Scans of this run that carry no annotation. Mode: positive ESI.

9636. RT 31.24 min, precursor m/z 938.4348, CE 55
(78.1037,729)
(279.7763,867)
(408.1232,797)
(469.5042,939)
(550.1556,999)

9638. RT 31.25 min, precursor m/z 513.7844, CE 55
(52.8995,654)
(64.0430,916)
(91.0989,898)
(208.8347,879)
(305.3202,886)
(320.6837,880)
(400.9510,999)

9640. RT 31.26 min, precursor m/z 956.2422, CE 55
(91.9886,882)
(123.9780,988)
(242.9756,916)
(243.9070,999)

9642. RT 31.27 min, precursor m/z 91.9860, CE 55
(58.7718,848)
(59.2592,833)
(61.2858,999)

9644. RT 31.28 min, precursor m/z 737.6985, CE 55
(89.1225,837)
(256.9936,935)
(321.0473,970)
(377.1010,942)
(383.2846,924)
(411.0481,999)
(454.0994,943)

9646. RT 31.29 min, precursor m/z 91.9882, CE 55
(50.8015,713)
(51.4436,848)
(53.4603,783)
(57.0662,815)
(57.7789,974)
(62.7239,999)
(70.0227,971)
(83.5959,905)

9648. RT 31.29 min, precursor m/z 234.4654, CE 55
(50.1633,788)
(55.0300,969)
(57.5300,936)
(149.2837,999)

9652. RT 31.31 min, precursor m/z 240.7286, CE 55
(51.3562,719)
(51.7427,750)
(51.7958,872)
(91.2724,901)
(161.9812,999)
(173.7558,876)

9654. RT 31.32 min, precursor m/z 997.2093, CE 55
(69.0948,699)
(79.9473,724)
(191.7743,853)
(380.1569,999)
(409.4697,963)
(522.5103,907)
(528.3705,845)
(586.1458,887)
(786.2463,931)
(836.4543,941)

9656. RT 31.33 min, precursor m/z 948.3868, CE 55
(164.0114,876)
(231.1826,908)
(478.0851,818)
(599.9189,999)
(607.7690,920)

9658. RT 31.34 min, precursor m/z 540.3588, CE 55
(59.0692,714)
(77.0795,882)
(184.2345,793)
(248.8806,816)
(250.1323,999)
(307.2414,948)
(392.0855,865)

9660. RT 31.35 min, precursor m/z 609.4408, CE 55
(64.9078,660)
(225.8205,732)
(246.2690,852)
(312.6756,701)
(440.9654,777)
(454.1931,744)
(570.9805,999)

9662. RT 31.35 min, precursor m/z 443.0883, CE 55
(60.5312,814)
(81.8381,861)
(159.2010,999)
(336.3267,863)

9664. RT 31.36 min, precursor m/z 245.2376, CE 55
(58.0035,609)
(66.0069,650)
(122.0426,792)
(189.8021,999)

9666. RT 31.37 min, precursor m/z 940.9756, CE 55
(65.9461,670)
(119.9555,716)
(667.2847,773)
(825.3003,731)
(935.7057,999)

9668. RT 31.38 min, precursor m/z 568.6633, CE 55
(73.5806,743)
(78.2725,836)
(81.8409,824)
(95.7700,842)
(103.4410,948)
(111.1379,999)
(118.7358,832)
(160.1994,891)
(173.6942,878)
(183.2928,813)

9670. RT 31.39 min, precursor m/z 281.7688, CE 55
(52.5875,794)
(54.8706,736)
(60.8589,714)
(63.3402,772)
(84.3051,781)
(162.8014,918)
(176.1816,999)

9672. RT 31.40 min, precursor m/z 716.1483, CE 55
(86.0091,855)
(129.8783,926)
(142.1844,845)
(268.1141,791)
(468.2691,999)

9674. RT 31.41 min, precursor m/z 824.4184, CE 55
(59.0469,682)
(67.0916,692)
(235.1270,805)
(237.0898,999)
(416.3477,921)

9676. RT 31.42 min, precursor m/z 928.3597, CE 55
(222.9135,659)
(312.2690,828)
(418.4737,699)
(721.5797,735)
(805.1947,999)

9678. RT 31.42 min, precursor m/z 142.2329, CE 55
(71.3881,759)
(79.7137,999)
(82.7136,878)

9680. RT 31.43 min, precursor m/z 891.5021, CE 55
(261.2689,862)
(289.0661,940)
(306.3086,732)
(362.8966,875)
(407.8196,932)
(691.0391,999)

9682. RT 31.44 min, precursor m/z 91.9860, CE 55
(50.1814,941)
(51.1952,996)
(60.5564,999)
(65.3134,960)

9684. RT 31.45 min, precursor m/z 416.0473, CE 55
(53.1426,862)
(68.4436,807)
(77.8284,983)
(78.2802,924)
(80.2066,998)
(88.7873,999)
(92.4859,829)
(93.4460,891)

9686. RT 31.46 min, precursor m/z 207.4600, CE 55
(50.2472,648)
(55.8019,725)
(57.0353,653)
(61.5016,603)
(83.8183,721)
(85.6132,748)
(93.5919,999)
(102.4847,838)
(137.1975,910)
(140.1146,738)
(157.5197,796)
(201.0929,731)
(204.6190,806)

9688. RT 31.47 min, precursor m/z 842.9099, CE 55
(67.7228,734)
(86.8179,917)
(101.5991,786)
(121.8346,687)
(142.7065,785)
(248.6063,743)
(579.8687,934)
(752.1826,999)

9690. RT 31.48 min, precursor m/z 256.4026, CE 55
(59.6609,922)
(72.6995,759)
(101.7650,830)
(119.1810,777)
(121.1931,807)
(191.7075,999)

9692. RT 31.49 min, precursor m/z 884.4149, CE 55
(90.0314,892)
(170.1580,853)
(475.8224,968)
(627.8408,999)
(720.5018,973)

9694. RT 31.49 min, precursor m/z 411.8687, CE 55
(59.6308,768)
(61.9390,955)
(81.7784,869)
(117.4577,897)
(119.2303,939)
(134.7005,972)
(152.3506,860)
(157.3316,918)
(243.0793,977)
(363.9319,999)

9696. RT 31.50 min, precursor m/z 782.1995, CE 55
(69.0480,718)
(94.0413,999)
(151.8540,869)
(465.0102,969)
(682.4692,997)

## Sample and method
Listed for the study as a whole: Human (Intestinal bacteria), Mouse (Intestinal bacteria), Bacteroides (B.fragilis and B.thetaiotaomicron)
MS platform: Thermo Q-Exactive HF
Study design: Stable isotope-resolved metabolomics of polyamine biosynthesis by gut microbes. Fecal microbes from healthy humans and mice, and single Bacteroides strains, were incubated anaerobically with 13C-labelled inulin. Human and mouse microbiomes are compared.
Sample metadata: material: microbial cells; method: Fmoc-derivatization-LC-HRMS; treatment: 13C-labelled inulin tracer; time: 24 h; sample source: Human feces
Title: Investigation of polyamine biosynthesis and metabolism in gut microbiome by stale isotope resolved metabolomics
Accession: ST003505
